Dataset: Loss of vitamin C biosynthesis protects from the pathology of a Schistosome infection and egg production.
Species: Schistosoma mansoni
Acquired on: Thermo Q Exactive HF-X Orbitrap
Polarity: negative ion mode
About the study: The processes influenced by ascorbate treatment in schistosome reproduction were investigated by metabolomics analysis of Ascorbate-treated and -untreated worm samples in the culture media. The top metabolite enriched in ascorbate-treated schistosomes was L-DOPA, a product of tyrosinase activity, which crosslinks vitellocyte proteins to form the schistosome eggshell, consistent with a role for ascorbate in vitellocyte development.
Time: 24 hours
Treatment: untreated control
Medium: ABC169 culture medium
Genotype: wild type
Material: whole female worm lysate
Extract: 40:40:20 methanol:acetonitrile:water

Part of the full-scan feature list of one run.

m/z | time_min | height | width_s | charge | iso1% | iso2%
127.040 | 7.76 | 1.1e5 | 27 | - | - | -
167.032 | 7.78 | 1.7e6 | 11 | 1 | 21 | -
172.958 | 7.78 | 1.4e6 | 31 | - | - | -
114.020 | 7.78 | 7.6e5 | 17 | - | - | -
166.069 | 7.78 | 6.0e5 | 10 | - | - | -
829.139 | 7.78 | 5.3e5 | 9 | - | - | -
188.011 | 7.78 | 3.1e5 | 8 | - | - | -
114.936 | 7.78 | 2.4e5 | 16 | - | - | -
248.032 | 7.78 | 2.0e5 | 10 | - | - | -
106.981 | 7.78 | 1.9e5 | 10 | - | - | -
680.129 | 7.78 | 1.8e5 | 9 | - | - | -
996.174 | 7.78 | 1.3e5 | 8 | - | - | -
113.036 | 7.80 | 1.1e6 | 12 | - | - | -
513.092 | 7.80 | 6.8e5 | 10 | - | - | -
154.947 | 7.80 | 3.3e5 | 31 | - | - | -
225.397 | 7.80 | 3.1e5 | 26 | - | - | -
387.152 | 7.80 | 3.1e5 | 9 | - | - | -
381.085 | 7.80 | 2.4e5 | 12 | - | - | -
173.082 | 7.80 | 2.2e5 | 40 | - | - | -
548.121 | 7.80 | 1.9e5 | 10 | - | - | -
572.080 | 7.82 | 2.1e6 | 9 | 1 | 15 | -
165.040 | 7.82 | 6.7e5 | 9 | - | - | -
320.092 | 7.82 | 6.3e5 | 12 | - | - | -
707.091 | 7.82 | 1.4e5 | 6 | - | - | -
276.109 | 7.82 | 1.4e5 | 10 | - | - | -
255.045 | 7.84 | 5.3e5 | 14 | - | - | -
78.959 | 7.84 | 4.4e5 | 10 | - | - | -
348.060 | 7.84 | 3.4e5 | 13 | - | - | -
176.056 | 7.84 | 2.9e5 | 10 | - | - | -
408.012 | 7.84 | 1.9e5 | 9 | - | - | -
311.038 | 7.84 | 1.3e5 | 8 | - | - | -
396.114 | 7.84 | 1.2e5 | 10 | - | - | -
73.568 | 7.84 | 1.2e5 | 6 | - | - | -
275.102 | 7.84 | 1.2e5 | 8 | - | - | -
354.131 | 7.86 | 1.2e6 | 18 | 1 | 20 | -
424.033 | 7.86 | 3.6e5 | 10 | - | - | -
378.098 | 7.86 | 3.3e5 | 9 | - | - | -
404.113 | 7.86 | 2.7e5 | 14 | - | - | -
693.119 | 7.86 | 2.6e5 | 5 | - | - | -
473.113 | 7.86 | 2.4e5 | 11 | - | - | -
562.036 | 7.86 | 2.4e5 | 12 | - | - | -
112.052 | 7.86 | 2.1e5 | 34 | - | - | -
127.897 | 7.86 | 2.0e5 | 24 | - | - | -
146.041 | 7.86 | 1.8e5 | 7 | - | - | -
274.101 | 7.86 | 1.7e5 | 9 | - | - | -
346.044 | 7.86 | 1.7e5 | 6 | - | - | -
95.980 | 7.86 | 1.6e5 | 38 | - | - | -
969.185 | 7.86 | 1.5e5 | 6 | - | - | -
306.073 | 7.88 | 6.1e5 | 6 | - | - | -
287.054 | 7.88 | 5.5e5 | 8 | - | - | -
421.158 | 7.88 | 4.7e5 | 7 | 1 | 15 | -
323.038 | 7.88 | 3.4e5 | 7 | - | - | -
159.066 | 7.88 | 2.1e5 | 42 | - | - | -
144.067 | 7.88 | 1.4e5 | 10 | - | - | -
295.043 | 7.88 | 1.4e5 | 7 | - | - | -
253.218 | 7.88 | 1.3e5 | 14 | - | - | -
96.977 | 7.88 | 1.2e5 | 9 | - | - | -
578.010 | 7.88 | 1.1e5 | 6 | - | - | -
401.168 | 7.90 | 2.9e5 | 11 | - | - | -
187.109 | 7.90 | 2.2e5 | 7 | - | - | -
318.131 | 7.90 | 1.8e5 | 9 | - | - | -
137.035 | 7.90 | 1.5e5 | 31 | - | - | -
298.029 | 7.90 | 1.4e5 | 17 | - | - | -
187.061 | 7.90 | 1.1e5 | 16 | - | - | -
350.049 | 7.91 | 5.4e5 | 10 | - | - | -
146.049 | 7.91 | 4.3e5 | 13 | - | - | -
306.066 | 7.91 | 3.2e5 | 9 | - | - | -
228.051 | 7.91 | 2.6e5 | 7 | - | - | -
184.062 | 7.91 | 2.2e5 | 22 | - | - | -
561.111 | 7.91 | 2.0e5 | 15 | - | - | -
377.002 | 7.91 | 1.4e5 | 10 | - | - | -
137.044 | 7.91 | 1.4e5 | 16 | - | - | -
265.148 | 7.91 | 1.2e5 | 19 | - | - | -
136.863 | 7.91 | 1.2e5 | 18 | - | - | -
299.025 | 7.93 | 6.0e5 | 20 | - | - | -
225.099 | 7.93 | 5.6e5 | 9 | - | - | -
214.042 | 7.93 | 2.4e5 | 7 | - | - | -
74.026 | 7.93 | 1.8e5 | 5 | - | - | -
309.109 | 7.93 | 1.6e5 | 18 | - | - | -
255.310 | 7.93 | 1.6e5 | 43 | - | - | -
114.079 | 7.93 | 1.5e5 | 39 | - | - | -
300.040 | 7.93 | 1.5e5 | 20 | - | - | -
78.959 | 7.95 | 8.1e5 | 7 | - | - | -
521.132 | 7.95 | 6.7e5 | 9 | - | - | -
321.130 | 7.95 | 6.5e5 | 25 | - | - | -
383.084 | 7.95 | 4.2e5 | 8 | - | - | -
451.086 | 7.95 | 3.1e5 | 7 | - | - | -
448.168 | 7.95 | 3.0e5 | 13 | - | - | -
543.114 | 7.95 | 2.9e5 | 7 | - | - | -
315.081 | 7.95 | 2.5e5 | 8 | - | - | -
318.022 | 7.95 | 2.1e5 | 9 | - | - | -
344.146 | 7.95 | 2.1e5 | 28 | - | - | -
121.039 | 7.95 | 1.4e5 | 38 | - | - | -
565.096 | 7.95 | 1.3e5 | 7 | - | - | -
361.102 | 7.95 | 1.3e5 | 9 | - | - | -
164.035 | 7.95 | 1.2e5 | 18 | - | - | -
393.152 | 7.95 | 1.1e5 | 10 | - | - | -
158.970 | 7.95 | 1.1e5 | 7 | - | - | -
140.012 | 7.97 | 4.2e5 | 9 | - | - | -
318.077 | 7.97 | 3.7e5 | 9 | - | - | -
296.052 | 7.97 | 3.0e5 | 9 | - | - | -
236.031 | 7.97 | 2.9e5 | 9 | - | - | -
152.996 | 7.97 | 2.5e5 | 11 | - | - | -
278.000 | 7.97 | 2.4e5 | 8 | - | - | -
429.104 | 7.97 | 1.8e5 | 7 | - | - | -
215.046 | 7.97 | 1.7e5 | 7 | - | - | -
327.181 | 7.97 | 1.5e5 | 18 | - | - | -
306.094 | 7.97 | 1.3e5 | 8 | - | - | -
94.991 | 7.97 | 1.3e5 | 16 | - | - | -
312.026 | 7.97 | 1.3e5 | 8 | - | - | -
153.030 | 7.97 | 1.2e5 | 23 | - | - | -
386.130 | 7.97 | 1.2e5 | 9 | - | - | -
342.106 | 7.97 | 1.2e5 | 13 | - | - | -
239.899 | 7.97 | 1.1e5 | 7 | - | - | -
186.038 | 7.97 | 1.1e5 | 8 | - | - | -
228.052 | 7.99 | 6.5e5 | 6 | - | - | -
286.060 | 7.99 | 6.1e5 | 10 | - | - | -
275.054 | 7.99 | 4.3e5 | 14 | - | - | -
277.051 | 7.99 | 2.0e5 | 17 | - | - | -
399.058 | 7.99 | 1.2e5 | 8 | - | - | -
388.014 | 7.99 | 1.1e5 | 10 | - | - | -
237.125 | 7.99 | 1.1e5 | 38 | - | - | -
391.147 | 8.01 | 5.6e5 | 9 | - | - | -
72.009 | 8.01 | 4.5e5 | 11 | - | - | -
306.066 | 8.01 | 4.3e5 | 27 | - | - | -
214.072 | 8.01 | 1.9e5 | 9 | - | - | -
583.093 | 8.01 | 1.5e5 | 10 | - | - | -
286.105 | 8.01 | 1.5e5 | 20 | - | - | -
191.056 | 8.01 | 1.4e5 | 10 | - | - | -
153.067 | 8.01 | 1.3e5 | 30 | - | - | -
142.996 | 8.01 | 1.2e5 | 24 | - | - | -
249.055 | 8.03 | 3.2e6 | 9 | 1 | 8 | -
216.051 | 8.03 | 9.8e5 | 16 | - | - | -
556.165 | 8.03 | 9.8e5 | 8 | 1 | 27 | -
305.045 | 8.03 | 6.6e5 | 20 | - | - | -
345.080 | 8.03 | 2.2e5 | 10 | - | - | -
89.009 | 8.03 | 2.1e5 | 43 | - | - | -
114.034 | 8.03 | 1.6e5 | 33 | - | - | -
116.934 | 8.03 | 1.2e5 | 25 | - | - | -
581.134 | 8.03 | 1.2e5 | 14 | - | - | -
171.077 | 8.05 | 5.8e5 | 9 | - | - | -
172.061 | 8.05 | 2.6e5 | 19 | - | - | -
446.151 | 8.05 | 2.6e5 | 11 | - | - | -
246.146 | 8.05 | 1.7e5 | 10 | - | - | -
171.066 | 8.05 | 1.7e5 | 40 | - | - | -
224.166 | 8.05 | 1.4e5 | 18 | - | - | -
182.059 | 8.05 | 1.2e5 | 13 | - | - | -
316.116 | 8.05 | 1.2e5 | 22 | - | - | -
174.088 | 8.07 | 1.2e6 | 11 | 1 | 11 | -
428.059 | 8.07 | 3.9e5 | 10 | - | - | -
76.970 | 8.07 | 3.2e5 | 20 | - | - | -
323.092 | 8.07 | 2.3e5 | 11 | - | - | -
172.036 | 8.07 | 1.5e5 | 10 | - | - | -
340.064 | 8.07 | 1.3e5 | 25 | - | - | -
275.089 | 8.07 | 1.3e5 | 8 | - | - | -
274.189 | 8.07 | 1.3e5 | 8 | - | - | -
147.946 | 8.07 | 1.2e5 | 5 | - | - | -
242.080 | 8.08 | 2.8e6 | 9 | 1 | 7 | -
168.043 | 8.08 | 1.8e6 | 9 | - | - | -
131.082 | 8.08 | 9.6e5 | 10 | - | - | -
664.118 | 8.08 | 4.9e5 | 17 | 1 | 23 | -
199.072 | 8.08 | 4.6e5 | 10 | - | - | -
243.028 | 8.08 | 2.3e5 | 9 | - | - | -
308.118 | 8.08 | 1.4e5 | 16 | - | - | -
212.104 | 8.08 | 1.4e5 | 8 | - | - | -
239.065 | 8.08 | 1.3e5 | 9 | - | - | -
551.123 | 8.08 | 1.2e5 | 22 | - | - | -
347.053 | 8.10 | 6.5e5 | 10 | - | - | -
303.083 | 8.10 | 3.2e5 | 14 | - | - | -
621.168 | 8.10 | 2.4e5 | 6 | - | - | -
324.094 | 8.10 | 1.7e5 | 6 | - | - | -
312.060 | 8.10 | 1.7e5 | 13 | - | - | -
181.062 | 8.10 | 1.2e5 | 15 | - | - | -
78.959 | 8.12 | 1.9e6 | 16 | - | - | -
328.115 | 8.12 | 4.7e5 | 9 | - | - | -
693.119 | 8.12 | 4.6e5 | 8 | 1 | 33 | -
296.086 | 8.12 | 4.3e5 | 10 | - | - | -
424.033 | 8.12 | 4.2e5 | 9 | - | - | -
255.237 | 8.12 | 3.8e5 | 20 | - | - | -
119.037 | 8.12 | 3.0e5 | 9 | - | - | -
256.094 | 8.12 | 3.0e5 | 10 | - | - | -
368.038 | 8.12 | 2.0e5 | 9 | - | - | -
213.088 | 8.12 | 1.6e5 | 14 | - | - | -
244.059 | 8.12 | 1.3e5 | 13 | - | - | -
144.067 | 8.12 | 1.2e5 | 9 | - | - | -
715.101 | 8.12 | 1.2e5 | 6 | - | - | -
331.126 | 8.12 | 1.1e5 | 14 | - | - | -
688.172 | 8.14 | 1.3e6 | 7 | 1 | 27 | -
474.146 | 8.14 | 1.1e6 | 13 | 1 | 21 | -
237.092 | 8.14 | 1.0e6 | 5 | - | - | -
307.115 | 8.14 | 9.7e5 | 15 | - | - | -
437.097 | 8.14 | 8.1e5 | 7 | - | - | -
653.140 | 8.14 | 7.1e5 | 9 | 1 | 28 | -
675.122 | 8.14 | 2.9e5 | 8 | - | - | -
240.970 | 8.14 | 2.5e5 | 28 | - | - | -
402.065 | 8.14 | 2.3e5 | 8 | - | - | -
559.199 | 8.14 | 1.6e5 | 8 | - | - | -
291.084 | 8.14 | 1.3e5 | 11 | - | - | -
377.086 | 8.16 | 3.2e6 | 11 | 1 | 14 | 33
243.099 | 8.16 | 7.5e5 | 10 | - | - | -
305.976 | 8.16 | 5.9e5 | 14 | - | - | -
228.099 | 8.16 | 2.8e5 | 11 | - | - | -
369.987 | 8.16 | 2.5e5 | 9 | - | - | -
245.078 | 8.16 | 2.3e5 | 10 | - | - | -
499.204 | 8.16 | 2.0e5 | 10 | - | - | -
531.078 | 8.16 | 2.0e5 | 8 | - | - | -
423.030 | 8.16 | 1.9e5 | 14 | - | - | -
483.133 | 8.16 | 1.8e5 | 14 | - | - | -
371.986 | 8.16 | 1.6e5 | 7 | - | - | -
297.083 | 8.16 | 1.6e5 | 28 | - | - | -
418.069 | 8.16 | 1.5e5 | 6 | - | - | -
239.068 | 8.16 | 1.5e5 | 8 | - | - | -
345.036 | 8.16 | 1.5e5 | 7 | - | - | -
335.075 | 8.16 | 1.4e5 | 8 | - | - | -
453.101 | 8.18 | 2.3e6 | 8 | 1 | 13 | -
218.067 | 8.18 | 1.6e6 | 16 | 1 | 9 | -
404.104 | 8.18 | 4.9e5 | 15 | - | - | -
367.990 | 8.18 | 4.3e5 | 8 | - | - | -
193.035 | 8.18 | 3.9e5 | 18 | - | - | -
216.135 | 8.18 | 1.9e5 | 10 | - | - | -
143.046 | 8.18 | 1.8e5 | 14 | - | - | -
242.967 | 8.18 | 1.7e5 | 14 | - | - | -
670.174 | 8.18 | 1.6e5 | 8 | - | - | -
137.044 | 8.18 | 1.2e5 | 25 | - | - | -
499.107 | 8.18 | 1.1e5 | 8 | - | - | -
161.045 | 8.20 | 2.9e6 | 10 | - | - | -
123.902 | 8.20 | 1.1e6 | 77 | - | - | -
307.075 | 8.20 | 6.4e5 | 13 | - | - | -
288.066 | 8.20 | 5.4e5 | 10 | - | - | -
403.555 | 8.20 | 2.6e5 | 10 | - | - | -
210.088 | 8.20 | 2.6e5 | 10 | - | - | -
648.192 | 8.20 | 2.3e5 | 8 | - | - | -
76.520 | 8.20 | 2.1e5 | 10 | - | - | -
613.160 | 8.20 | 2.1e5 | 9 | - | - | -
212.075 | 8.20 | 2.0e5 | 27 | - | - | -
160.007 | 8.20 | 1.9e5 | 8 | - | - | -
515.090 | 8.20 | 1.5e5 | 15 | - | - | -
140.035 | 8.20 | 1.4e5 | 30 | - | - | -
248.973 | 8.20 | 1.4e5 | 22 | - | - | -
244.965 | 8.20 | 1.2e5 | 15 | - | - | -
328.058 | 8.22 | 2.9e6 | 11 | 1 | 12 | 5
344.032 | 8.22 | 1.1e6 | 11 | - | - | -
254.078 | 8.22 | 4.6e5 | 9 | - | - | -
635.142 | 8.22 | 3.2e5 | 6 | - | - | -
657.124 | 8.22 | 2.0e5 | 7 | - | - | -
301.966 | 8.22 | 1.8e5 | 10 | - | - | -
513.067 | 8.22 | 1.6e5 | 7 | - | - | -
132.003 | 8.22 | 1.4e5 | 10 | - | - | -
255.225 | 8.22 | 1.3e5 | 30 | - | - | -
168.028 | 8.24 | 1.4e6 | 9 | - | - | -
304.115 | 8.24 | 1.2e6 | 9 | 1 | 14 | -
184.002 | 8.24 | 3.0e5 | 9 | - | - | -
331.055 | 8.24 | 2.8e5 | 8 | - | - | -
337.063 | 8.24 | 2.6e5 | 8 | - | - | -
510.143 | 8.24 | 2.3e5 | 8 | - | - | -
211.001 | 8.24 | 2.3e5 | 10 | - | - | -
497.093 | 8.24 | 2.1e5 | 7 | - | - | -
353.037 | 8.24 | 1.8e5 | 7 | - | - | -
128.063 | 8.24 | 1.8e5 | 33 | - | - | -
187.061 | 8.24 | 1.5e5 | 11 | - | - | -
315.081 | 8.26 | 7.3e5 | 8 | - | - | -
99.045 | 8.26 | 2.3e5 | 35 | - | - | -
266.005 | 8.26 | 1.6e5 | 6 | - | - | -
286.105 | 8.26 | 1.5e5 | 10 | - | - | -
343.091 | 8.27 | 3.0e5 | 9 | - | - | -
265.019 | 8.27 | 2.1e5 | 10 | - | - | -
334.126 | 8.27 | 1.8e5 | 13 | - | - | -
119.011 | 8.27 | 1.7e5 | 40 | - | - | -
581.134 | 8.27 | 1.4e5 | 7 | - | - | -
320.011 | 8.27 | 1.4e5 | 8 | - | - | -
244.023 | 8.27 | 1.1e5 | 13 | - | - | -
247.094 | 8.29 | 1.5e6 | 13 | 1 | 15 | -
132.026 | 8.29 | 1.5e5 | 11 | - | - | -
160.061 | 8.29 | 1.4e5 | 11 | - | - | -
375.019 | 8.29 | 1.2e5 | 6 | - | - | -
250.031 | 8.29 | 1.1e5 | 13 | - | - | -
301.065 | 8.31 | 2.6e5 | 8 | - | - | -
295.094 | 8.31 | 1.7e5 | 13 | - | - | -
158.989 | 8.31 | 1.4e5 | 49 | - | - | -
132.003 | 8.33 | 3.9e5 | 13 | - | - | -
329.081 | 8.33 | 2.2e5 | 23 | - | - | -
132.027 | 8.35 | 2.9e5 | 7 | - | - | -
356.103 | 8.35 | 1.7e5 | 15 | - | - | -
305.996 | 8.35 | 1.6e5 | 10 | - | - | -
331.126 | 8.35 | 1.5e5 | 9 | - | - | -
280.104 | 8.35 | 1.2e5 | 8 | - | - | -
186.023 | 8.35 | 1.1e5 | 5 | - | - | -
114.020 | 8.37 | 4.8e5 | 22 | - | - | -
194.906 | 8.37 | 4.8e5 | 16 | - | - | -
170.833 | 8.37 | 4.3e5 | 10 | - | - | -
170.997 | 8.37 | 4.2e5 | 46 | - | - | -
168.836 | 8.37 | 2.8e5 | 14 | - | - | -
111.009 | 8.37 | 2.2e5 | 44 | - | - | -
172.830 | 8.37 | 2.1e5 | 13 | - | - | -
245.066 | 8.37 | 1.2e5 | 13 | - | - | -
299.038 | 8.37 | 1.2e5 | 11 | - | - | -
242.049 | 8.37 | 1.2e5 | 16 | - | - | -
115.004 | 8.39 | 6.6e5 | 10 | - | - | -
287.050 | 8.39 | 6.3e5 | 6 | - | - | -
154.012 | 8.39 | 5.6e5 | 8 | - | - | -
272.054 | 8.39 | 1.8e5 | 10 | - | - | -
250.039 | 8.39 | 1.6e5 | 10 | - | - | -
169.986 | 8.39 | 1.1e5 | 7 | - | - | -
428.026 | 8.41 | 1.8e6 | 10 | 1 | 11 | -
487.100 | 8.41 | 9.5e5 | 10 | 1 | 14 | -
547.121 | 8.41 | 4.4e5 | 9 | 1 | 25 | -
175.061 | 8.41 | 2.1e5 | 18 | - | - | -
229.083 | 8.41 | 1.8e5 | 21 | - | - | -
236.015 | 8.41 | 1.6e5 | 9 | - | - | -
100.986 | 8.41 | 1.5e5 | 17 | - | - | -
247.971 | 8.41 | 1.4e5 | 9 | - | - | -
271.105 | 8.41 | 1.3e5 | 22 | - | - | -
214.033 | 8.41 | 1.1e5 | 10 | - | - | -
130.957 | 8.41 | 1.1e5 | 13 | - | - | -
275.125 | 8.41 | 1.1e5 | 15 | - | - | -
326.111 | 8.43 | 2.8e5 | 30 | - | - | -
251.989 | 8.43 | 1.4e5 | 11 | - | - | -
232.925 | 8.43 | 1.1e5 | 22 | - | - | -
235.954 | 8.43 | 1.1e5 | 13 | - | - | -
208.935 | 8.45 | 9.5e5 | 14 | - | - | -
122.025 | 8.45 | 2.6e5 | 57 | - | - | -
170.046 | 8.45 | 2.2e5 | 13 | - | - | -
429.058 | 8.45 | 1.8e5 | 13 | - | - | -
175.047 | 8.45 | 1.5e5 | 14 | - | - | -
166.022 | 8.47 | 5.4e5 | 8 | - | - | -
210.932 | 8.47 | 4.4e5 | 14 | - | - | -
569.103 | 8.47 | 1.1e5 | 9 | - | - | -
156.994 | 8.47 | 1.1e5 | 16 | - | - | -
203.067 | 8.48 | 2.3e6 | 10 | 1 | 7 | -
185.057 | 8.48 | 1.0e6 | 9 | 1 | 7 | -
248.023 | 8.48 | 3.9e5 | 9 | - | - | -
202.036 | 8.48 | 3.0e5 | 13 | - | - | -
213.088 | 8.48 | 2.6e5 | 8 | - | - | -
291.083 | 8.48 | 2.3e5 | 7 | - | - | -
499.204 | 8.48 | 2.1e5 | 11 | - | - | -
169.098 | 8.48 | 1.8e5 | 25 | - | - | -
259.057 | 8.48 | 1.7e5 | 8 | - | - | -
134.866 | 8.48 | 1.1e5 | 14 | - | - | -
146.046 | 8.50 | 2.3e6 | 10 | - | - | -
164.011 | 8.50 | 4.1e5 | 13 | - | - | -
450.173 | 8.50 | 2.2e5 | 7 | - | - | -
173.045 | 8.50 | 2.0e5 | 17 | - | - | -
760.262 | 8.50 | 1.5e5 | 8 | - | - | -
317.110 | 8.50 | 1.2e5 | 15 | - | - | -
275.089 | 8.50 | 1.2e5 | 8 | - | - | -
329.030 | 8.52 | 1.4e6 | 8 | - | - | -
174.041 | 8.52 | 1.0e6 | 14 | - | - | -
120.012 | 8.52 | 3.4e5 | 14 | - | - | -
276.973 | 8.52 | 2.3e5 | 7 | - | - | -
375.160 | 8.52 | 1.8e5 | 9 | - | - | -
351.012 | 8.52 | 1.6e5 | 11 | - | - | -
537.107 | 8.52 | 1.3e5 | 10 | - | - | -
379.628 | 8.52 | 1.1e5 | 8 | - | - | -
266.940 | 8.54 | 4.1e5 | 8 | - | - | -
360.011 | 8.54 | 3.1e5 | 18 | - | - | -
139.007 | 8.54 | 3.0e5 | 32 | - | - | -
457.194 | 8.54 | 2.2e5 | 8 | - | - | -
357.104 | 8.54 | 1.9e5 | 18 | - | - | -
326.049 | 8.54 | 1.7e5 | 10 | - | - | -
238.109 | 8.54 | 1.2e5 | 14 | - | - | -
188.962 | 8.56 | 1.5e6 | 7 | - | - | -
361.007 | 8.56 | 1.1e6 | 17 | - | - | -
239.070 | 8.56 | 6.1e5 | 7 | - | - | -
260.999 | 8.56 | 4.6e5 | 11 | - | - | -
232.130 | 8.56 | 4.2e5 | 19 | - | - | -
242.052 | 8.56 | 2.9e5 | 16 | - | - | -
173.093 | 8.56 | 2.5e5 | 7 | - | - | -
196.073 | 8.56 | 1.8e5 | 14 | - | - | -
224.166 | 8.56 | 1.3e5 | 19 | - | - | -
192.988 | 8.58 | 3.7e5 | 7 | - | - | -
214.973 | 8.58 | 3.6e5 | 13 | - | - | -
188.056 | 8.58 | 3.5e5 | 13 | - | - | -
95.014 | 8.58 | 2.7e5 | 18 | - | - | -
546.172 | 8.58 | 2.0e5 | 10 | - | - | -
239.059 | 8.58 | 1.5e5 | 10 | - | - | -
471.079 | 8.58 | 1.5e5 | 14 | - | - | -
179.100 | 8.60 | 2.3e6 | 3 | 1 | 7 | -
179.013 | 8.60 | 1.7e6 | 8 | - | - | -
237.091 | 8.60 | 5.0e5 | 15 | - | - | -
470.143 | 8.60 | 4.3e5 | 9 | - | - | -
179.070 | 8.60 | 3.6e5 | 9 | - | - | -
325.184 | 8.60 | 3.2e5 | 29 | - | - | -
96.009 | 8.60 | 2.7e5 | 15 | - | - | -
273.157 | 8.60 | 2.1e5 | 9 | - | - | -
300.492 | 8.60 | 2.0e5 | 15 | - | - | -
255.159 | 8.60 | 1.5e5 | 13 | - | - | -
77.830 | 8.60 | 1.4e5 | 13 | - | - | -
207.051 | 8.60 | 1.3e5 | 24 | - | - | -
165.058 | 8.62 | 1.4e6 | 21 | - | - | -
282.033 | 8.62 | 1.2e6 | 13 | - | - | -
261.059 | 8.62 | 1.0e6 | 11 | - | - | -
113.024 | 8.62 | 8.8e5 | 17 | - | - | -
308.099 | 8.62 | 7.0e5 | 8 | - | - | -
555.154 | 8.62 | 5.8e5 | 11 | - | - | -
221.012 | 8.62 | 5.7e5 | 14 | - | - | -
129.019 | 8.62 | 5.4e5 | 17 | - | - | -
97.029 | 8.62 | 5.1e5 | 8 | - | - | -
85.029 | 8.62 | 4.5e5 | 13 | - | - | -
177.040 | 8.62 | 4.4e5 | 11 | - | - | -
225.062 | 8.62 | 3.7e5 | 10 | - | - | -
